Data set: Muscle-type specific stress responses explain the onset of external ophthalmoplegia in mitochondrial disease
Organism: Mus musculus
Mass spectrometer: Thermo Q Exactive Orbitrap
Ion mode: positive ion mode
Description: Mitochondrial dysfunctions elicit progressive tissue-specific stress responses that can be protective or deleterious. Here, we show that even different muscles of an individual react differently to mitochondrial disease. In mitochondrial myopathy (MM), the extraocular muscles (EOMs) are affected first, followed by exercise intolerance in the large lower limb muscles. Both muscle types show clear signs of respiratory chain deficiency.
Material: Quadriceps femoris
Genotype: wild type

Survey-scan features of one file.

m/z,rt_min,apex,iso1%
174.058,8.15,2.3e5,-
189.087,8.15,1.4e5,-
190.013,8.15,1.4e5,-
217.082,8.15,1.3e5,-
233.132,8.17,1.2e6,-
84.081,8.17,6.3e5,-
300.812,8.17,4.1e5,80
170.048,8.17,2.2e5,-
322.858,8.17,1.6e5,-
227.043,8.17,1.3e5,-
138.919,8.19,1.4e6,-
235.092,8.19,8.3e5,10
203.103,8.19,8.2e5,-
176.867,8.19,3.7e5,-
311.004,8.19,2.6e5,-
147.076,8.19,2.3e5,-
252.119,8.19,1.7e5,-
289.114,8.19,1.5e5,-
410.960,8.19,1.3e5,-
103.050,8.21,6.2e5,-
216.123,8.21,3.6e5,-
252.049,8.21,3.4e5,-
192.123,8.21,3.2e5,-
152.057,8.21,1.7e5,-
58.065,8.22,3.0e5,-
207.098,8.22,2.6e5,-
416.089,8.22,2.5e5,-
166.073,8.22,2.4e5,-
234.134,8.22,1.9e5,-
216.868,8.24,1.4e6,-
378.133,8.24,8.5e5,-
330.202,8.24,6.1e5,-
215.139,8.26,9.5e5,10
360.814,8.26,4.2e5,-
208.154,8.26,1.3e5,-
114.066,8.28,2.7e6,-
61.040,8.28,2.0e6,-
94.927,8.28,3.8e5,-
138.066,8.28,3.5e5,-
112.087,8.28,3.0e5,-
86.909,8.28,2.7e5,-
106.086,8.28,1.4e5,-
462.768,8.30,1.5e5,-
95.024,8.30,1.3e5,-
82.053,8.32,2.0e6,-
213.098,8.32,1.9e6,-
298.814,8.32,1.4e6,-
59.061,8.32,1.3e6,-
354.780,8.32,3.6e5,-
94.926,8.32,3.3e5,-
67.029,8.32,1.7e5,-
178.865,8.32,1.3e5,-
94.934,8.34,2.2e5,-
126.103,8.34,1.5e5,-
293.063,8.36,3.4e5,-
171.090,8.36,3.2e5,-
403.182,8.36,3.1e5,-
622.726,8.36,1.5e5,-
176.882,8.38,5.5e5,-
398.769,8.38,2.8e5,-
315.166,8.38,2.5e5,-
147.113,8.38,2.0e5,-
301.970,8.38,1.6e5,-
460.770,8.40,2.7e5,-
522.770,8.40,1.4e5,-
131.082,8.42,6.3e5,-
369.177,8.42,2.3e5,-
370.170,8.42,1.6e5,-
176.883,8.44,1.3e6,-
185.092,8.44,1.2e6,-
212.102,8.44,9.8e5,-
158.087,8.44,9.4e5,-
285.156,8.44,7.6e5,-
222.113,8.44,6.4e5,-
133.061,8.44,6.0e5,-
222.823,8.44,3.8e5,-
263.132,8.44,3.3e5,-
223.611,8.44,3.3e5,-
156.102,8.44,3.2e5,-
246.004,8.44,3.0e5,-
134.118,8.44,2.8e5,-
174.896,8.44,2.7e5,-
95.060,8.44,2.7e5,-
337.127,8.44,2.4e5,-
174.185,8.44,1.8e5,-
203.139,8.44,1.6e5,-
205.143,8.44,1.5e5,-
113.107,8.44,1.4e5,-
116.103,8.46,9.3e5,-
116.036,8.46,8.2e5,-
115.050,8.46,3.9e5,-
176.937,8.46,3.9e5,-
375.083,8.46,1.3e5,-
116.080,8.48,4.4e5,-
786.161,8.48,3.0e5,44
189.123,8.50,2.6e6,11
231.134,8.50,2.3e6,8
191.626,8.50,2.2e6,-
291.939,8.50,2.0e6,-
241.129,8.50,2.0e6,13
191.982,8.50,2.0e6,-
231.170,8.50,1.9e6,-
238.876,8.50,1.2e6,-
171.149,8.50,1.0e6,-
329.894,8.50,9.6e5,-
194.118,8.50,9.5e5,-
327.158,8.50,7.4e5,-
229.166,8.50,6.6e5,-
231.975,8.50,5.9e5,-
391.895,8.50,5.5e5,-
172.116,8.50,5.3e5,-
172.170,8.50,5.2e5,-
212.852,8.50,4.2e5,-
154.027,8.50,3.6e5,-
158.154,8.50,3.5e5,-
293.937,8.50,3.3e5,-
171.017,8.50,3.3e5,-
193.090,8.50,3.2e5,-
243.981,8.50,2.8e5,-
217.107,8.50,2.7e5,-
227.079,8.50,2.6e5,-
208.064,8.50,2.4e5,-
139.123,8.50,1.8e5,-
193.981,8.50,1.7e5,-
209.154,8.50,1.6e5,-
306.264,8.50,1.5e5,-
151.096,8.50,1.5e5,-
288.007,8.50,1.3e5,-
467.806,8.52,2.6e5,-
393.893,8.52,2.1e5,-
431.849,8.52,1.8e5,-
306.097,8.52,1.6e5,-
68.050,8.52,1.5e5,-
204.907,8.52,1.4e5,-
176.871,8.54,1.7e6,-
82.053,8.54,1.5e6,-
157.097,8.54,8.6e5,-
385.861,8.54,5.5e5,-
429.851,8.54,4.7e5,-
491.851,8.54,3.7e5,-
529.807,8.54,2.8e5,-
345.001,8.54,1.8e5,-
71.062,8.54,1.6e5,-
287.135,8.54,1.6e5,-
591.807,8.55,4.2e5,-
140.918,8.55,4.0e5,-
331.893,8.55,3.4e5,-
593.806,8.55,2.7e5,-
255.063,8.55,1.7e5,-
305.093,8.57,9.1e5,-
229.134,8.57,3.0e5,-
59.073,8.57,1.5e5,-
260.161,8.59,1.4e6,-
454.697,8.59,2.9e5,-
442.784,8.59,1.8e5,-
229.145,8.61,2.1e6,-
72.081,8.61,7.5e5,-
298.117,8.61,3.9e5,-
142.086,8.61,3.3e5,-
220.191,8.61,2.1e5,-
190.144,8.63,1.8e6,15
198.089,8.63,1.0e6,-
243.109,8.63,4.2e5,-
117.102,8.63,2.0e5,-
552.655,8.63,1.8e5,-
56.013,8.63,1.7e5,-
230.152,8.65,1.3e6,-
245.186,8.65,4.9e5,-
86.096,8.65,1.9e5,-
419.177,8.65,1.7e5,-
372.752,8.67,1.0e6,-
72.081,8.67,8.8e5,-
176.867,8.67,8.7e5,-
626.066,8.67,5.7e5,-
284.099,8.67,4.7e5,-
219.134,8.67,4.1e5,-
377.791,8.67,2.8e5,-
57.288,8.67,2.7e5,-
112.087,8.67,2.0e5,-
144.102,8.67,1.6e5,-
267.110,8.67,1.5e5,-
146.081,8.69,2.2e6,-
588.110,8.69,1.8e6,23
232.040,8.69,4.4e5,-
664.021,8.69,3.9e5,-
94.933,8.69,3.8e5,-
81.988,8.69,3.1e5,-
94.927,8.69,2.8e5,-
152.057,8.69,2.5e5,-
178.090,8.69,2.2e5,-
150.113,8.69,1.8e5,-
148.097,8.71,2.7e6,-
313.151,8.71,1.3e6,-
322.055,8.71,4.8e5,-
247.165,8.71,4.3e5,-
116.107,8.71,3.9e5,-
255.134,8.71,3.2e5,-
542.740,8.71,2.1e5,-
158.092,8.71,1.9e5,-
370.754,8.73,2.3e6,-
147.044,8.73,9.5e5,-
369.213,8.73,6.4e5,-
459.903,8.73,5.7e5,-
351.915,8.73,5.6e5,-
132.077,8.73,3.6e5,-
359.219,8.73,2.3e5,-
240.874,8.73,2.1e5,-
164.092,8.73,1.7e5,-
161.092,8.75,2.6e6,-
343.234,8.75,2.0e6,19
119.049,8.75,6.0e5,-
477.023,8.75,4.4e5,-
433.861,8.75,4.2e5,-
480.740,8.75,3.5e5,-
497.859,8.75,3.5e5,-
231.038,8.75,1.5e5,-
395.905,8.77,1.4e6,-
255.145,8.77,1.2e6,-
495.862,8.77,1.2e6,-
340.830,8.77,1.2e6,-
557.862,8.77,9.0e5,-
144.066,8.77,8.5e5,-
203.223,8.77,6.6e5,-
397.903,8.77,5.8e5,-
595.817,8.77,4.8e5,-
614.656,8.77,2.8e5,-
538.745,8.79,2.1e6,-
638.701,8.79,2.0e6,-
457.906,8.79,2.0e6,-
416.742,8.79,1.4e6,-
357.949,8.79,1.1e6,-
172.121,8.79,9.8e5,-
514.700,8.79,8.6e5,-
123.044,8.79,5.7e5,-
438.788,8.81,2.2e6,-
166.053,8.81,1.7e6,-
740.655,8.81,5.3e5,-
178.880,8.83,1.4e6,-
162.332,8.83,1.2e6,-
478.742,8.85,1.9e6,-
540.743,8.85,1.3e6,-
640.699,8.85,1.3e6,-
578.698,8.85,7.3e5,-
236.838,8.85,6.1e5,-
452.699,8.85,5.4e5,-
576.701,8.86,1.4e6,-
440.786,8.86,1.2e6,-
178.951,8.86,1.1e6,-
59.049,8.86,7.0e5,-
162.095,8.88,1.3e6,-
161.894,8.88,1.3e6,-
102.091,8.88,1.0e6,-
162.334,8.88,1.0e6,-
321.239,8.88,9.8e5,-
162.277,8.88,9.7e5,-
101.060,8.88,7.3e5,-
738.656,8.88,6.6e5,-
159.918,8.88,6.4e5,-
103.039,8.88,5.0e5,-
162.099,8.90,2.5e6,-
55.054,8.90,1.6e6,-
161.892,8.90,1.1e6,-
676.656,8.90,7.2e5,-
480.741,8.90,5.2e5,-
162.125,8.92,2.7e6,-
160.349,8.92,6.4e5,-
55.054,8.94,1.2e6,-
85.028,8.94,6.2e5,-
122.081,8.94,5.7e5,-
452.718,8.96,1.2e6,-
176.867,8.96,1.1e6,-
488.676,8.96,4.5e5,-
136.022,8.96,3.9e5,-
388.720,8.98,1.6e6,-
390.717,8.98,1.5e6,-
87.044,8.98,1.2e6,-
412.764,8.98,8.7e5,-
512.721,8.98,6.7e5,-
352.762,9.00,1.8e6,-
308.772,9.00,1.6e6,-
312.808,9.00,1.4e6,-
614.675,9.00,7.9e5,-
612.677,9.00,7.7e5,-
314.806,9.00,6.7e5,-
550.676,9.00,6.1e5,-
386.741,9.00,5.5e5,-
354.759,9.00,4.7e5,-
526.650,9.00,4.0e5,-
240.108,9.00,3.9e5,-
306.774,9.02,2.7e6,-
213.064,9.02,2.2e6,-
450.720,9.02,1.7e6,-
348.134,9.02,1.5e6,-
414.761,9.02,7.0e5,-
251.019,9.02,6.4e5,-
194.118,9.02,6.4e5,-
514.718,9.02,5.9e5,-
552.674,9.02,5.7e5,-
261.037,9.02,5.4e5,-
291.191,9.02,4.4e5,-
315.791,9.02,2.6e5,-
132.102,9.04,1.7e6,-
140.918,9.04,5.6e5,-
81.988,9.04,3.2e5,-
130.086,9.04,3.2e5,-
282.903,9.04,2.9e5,-
243.981,9.04,2.1e5,-
144.102,9.06,1.1e6,-
176.867,9.06,6.1e5,-
285.014,9.06,5.0e5,-
172.857,9.06,4.0e5,-
219.027,9.06,3.5e5,-
460.673,9.06,3.5e5,-
275.135,9.06,2.5e5,-
74.060,9.06,2.2e5,-
316.804,9.06,1.5e5,-
141.582,9.08,7.7e5,-
382.704,9.08,7.4e5,-
322.969,9.08,3.1e5,-
357.190,9.08,2.5e5,-
176.862,9.08,2.2e5,-
104.071,9.10,2.1e6,-
380.707,9.10,8.9e5,-
204.123,9.10,7.6e5,-
288.782,9.10,5.6e5,-
388.738,9.10,5.2e5,-
247.058,9.10,4.8e5,-
488.694,9.10,4.7e5,-
312.167,9.10,3.9e5,-
586.653,9.10,3.7e5,-
132.077,9.10,3.4e5,-
344.091,9.10,3.0e5,-
472.605,9.10,2.9e5,-
357.236,9.10,2.5e5,-
193.144,9.10,2.5e5,-
248.787,9.10,2.3e5,-
247.165,9.10,1.7e5,-
217.107,9.10,1.6e5,-
230.158,9.10,1.5e5,-
313.151,9.10,1.4e5,-
170.860,9.12,2.4e6,-
222.112,9.12,7.0e5,-
341.145,9.12,4.5e5,18
276.048,9.12,4.2e5,-
142.083,9.12,3.2e5,-
290.779,9.12,2.3e5,-
438.644,9.12,2.2e5,-
203.139,9.12,2.0e5,-
330.733,9.12,1.9e5,-
231.099,9.12,1.6e5,-
600.583,9.12,1.6e5,-
458.634,9.12,1.4e5,-
282.156,9.14,1.3e6,-
246.790,9.14,1.2e6,-
190.823,9.14,9.1e5,-
392.657,9.14,7.8e5,-
171.149,9.14,5.8e5,-
462.670,9.14,4.2e5,-
474.603,9.14,4.1e5,-
500.626,9.14,3.3e5,-
136.062,9.14,2.4e5,-
502.624,9.14,2.2e5,-
464.668,9.14,2.0e5,-
562.483,9.14,1.9e5,-
550.533,9.14,1.7e5,-
548.535,9.14,1.3e5,-
114.091,9.14,1.3e5,-
260.761,9.16,2.6e6,-
316.727,9.16,1.6e6,-
116.891,9.16,1.4e6,-
398.673,9.16,9.7e5,-
340.685,9.16,7.5e5,-
394.655,9.16,4.9e5,-
562.627,9.16,4.5e5,-
408.626,9.16,4.3e5,-
266.753,9.16,4.2e5,-
436.647,9.16,3.2e5,-
322.720,9.16,2.9e5,-
512.577,9.16,2.5e5,-
141.999,9.16,2.3e5,-
217.911,9.16,1.9e5,-
434.649,9.16,1.8e5,-
558.488,9.16,1.7e5,-
490.548,9.16,1.6e5,-
342.683,9.16,1.6e5,-
416.615,9.16,1.5e5,-
636.559,9.16,1.5e5,-
218.902,9.16,1.5e5,-
576.556,9.16,1.3e5,-
318.725,9.17,2.0e6,-
338.688,9.17,1.9e6,-
264.755,9.17,1.6e6,-
334.693,9.17,1.5e6,-
400.670,9.17,1.4e6,-
59.061,9.17,1.1e6,-
410.623,9.17,9.6e5,-
426.694,9.17,8.9e5,-
412.620,9.17,8.9e5,-
402.668,9.17,7.6e5,-
486.553,9.17,4.6e5,-
